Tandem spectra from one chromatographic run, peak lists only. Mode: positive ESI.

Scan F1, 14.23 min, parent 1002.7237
335.2372   205, 336.2408   47, 353.2476   631, 354.2509   152, 371.2581   999
372.2614   242, 389.2674   20, 457.3311   240, 458.3340   74

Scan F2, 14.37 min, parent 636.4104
87.0448   34, 117.0550   441, 174.0763   99, 192.0868   67, 319.2423   58
335.2370   31, 337.2527   220, 338.2557   53, 355.2633   111, 366.2793   71
384.2888   34, 412.2849   132, 413.2881   41, 486.3216   75, 510.3217   43
528.3322   999, 529.3354   376, 530.3382   62

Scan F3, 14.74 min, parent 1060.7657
127.0758   46, 271.1693   34, 335.2370   347, 336.2399   76, 353.2475   505
354.2511   137, 371.2581   254, 372.2614   52, 425.3050   999, 426.3083   293
443.3155   454, 444.3190   152, 461.3251   39, 497.3632   65, 515.3732   677
516.3767   227, 533.3834   40, 626.4052   39

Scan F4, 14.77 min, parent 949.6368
397.2715   262, 398.2756   76, 457.2923   999, 458.2958   255, 459.2984   23
515.3343   38

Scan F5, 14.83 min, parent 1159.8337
132.1024   219, 227.1436   56, 317.2274   122, 335.2371   999, 336.2406   219
353.2469   165, 392.2583   55, 410.2679   112, 425.3049   96, 466.3319   994
467.3356   302, 484.3419   959, 485.3458   284, 502.3528   95, 515.3693   60
556.4001   203, 557.3995   72, 614.4029   87

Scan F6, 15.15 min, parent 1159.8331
335.2374   52, 337.2522   39, 353.2480   24, 355.2629   24, 412.2857   54
425.3075   50, 430.2931   35, 466.3313   37, 484.3422   999, 485.3457   317
486.3500   22, 502.3511   42, 515.3713   24, 556.4001   363, 557.4025   131
574.4099   108, 575.4164   62

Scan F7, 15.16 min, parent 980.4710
107.0497   47, 135.0809   999, 136.0842   69, 173.0965   114, 191.1074   39
209.1175   424, 210.1209   40, 227.0835   630, 228.0867   93, 229.0803   93
325.1800   253, 326.1830   52, 493.2592   148, 494.2633   33, 511.2284   95
614.3992   34

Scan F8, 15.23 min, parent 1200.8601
337.2520   34, 355.2630   30, 412.2836   61, 430.2964   35, 466.3329   34
484.3421   999, 485.3454   299, 486.3489   20, 502.3521   61, 556.3997   621
557.4030   216, 574.4107   279, 575.4127   80, 614.4028   26

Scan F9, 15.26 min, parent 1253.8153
614.4026   999, 615.4060   328, 662.4026   957, 663.4055   353

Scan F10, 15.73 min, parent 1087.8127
76.0402   49, 146.1178   299, 227.1433   48, 317.2272   132, 335.2371   999
336.2398   206, 353.2475   95, 392.2599   79, 410.2683   106, 480.3475   809
481.3506   323, 498.3578   757, 499.3615   278, 516.3690   93, 570.4170   137
571.4167   45, 628.4184   866, 629.4227   159

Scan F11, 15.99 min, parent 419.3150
57.0710   367, 69.0708   22, 71.0866   903, 72.0898   52, 85.1020   561
86.1051   29, 89.0604   28, 149.0235   999, 150.0270   89, 167.0340   51
171.1383   45, 376.2597   397, 377.2614   40

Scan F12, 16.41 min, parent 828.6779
71.0866   44, 73.0658   999, 74.0691   48, 81.0708   27, 85.1020   24
86.0609   170, 89.0609   28, 95.0864   28, 134.0969   40, 145.1227   34
184.0736   44, 244.1326   50, 252.2686   73, 262.1437   40, 264.2686   406
265.2724   82, 282.2795   40, 341.3051   34

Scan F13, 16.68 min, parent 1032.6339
107.9674   999, 309.2800   36, 423.3262   27, 485.3236   438, 486.3274   113
507.3062   195, 508.3098   62, 570.3011   213, 570.3785   44, 571.3049   45
571.3793   25

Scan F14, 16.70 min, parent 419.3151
57.0710   309, 71.0865   999, 72.0899   47, 85.1020   570, 86.1053   38
149.0235   875, 150.0268   86, 167.0340   41, 376.2592   112

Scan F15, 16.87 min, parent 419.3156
57.0710   346, 58.0743   21, 71.0866   999, 72.0899   52, 85.1020   555
86.1053   35, 149.0236   929, 150.0270   78, 167.0342   55, 171.1382   31
376.2596   196, 377.2623   31

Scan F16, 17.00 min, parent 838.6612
117.0910   52, 133.0864   117, 146.9820   39, 177.1125   41, 184.0739   32
247.2061   39, 264.2691   42, 265.2532   42, 291.2324   51, 309.2788   999
310.2826   216, 311.2942   417, 312.2975   80, 651.5400   46, 652.5416   35
655.5695   49

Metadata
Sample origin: Fusarium fujikuroi
MS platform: Q Exactive
Treatment: conditioned medium of R. solanacearum ΔrmyA mutant (no ralsolamycin)
Medium: low-nitrogen ICI medium (6 mM NH4NO3)
Material: culture extract
Title: Fusarium
Accession: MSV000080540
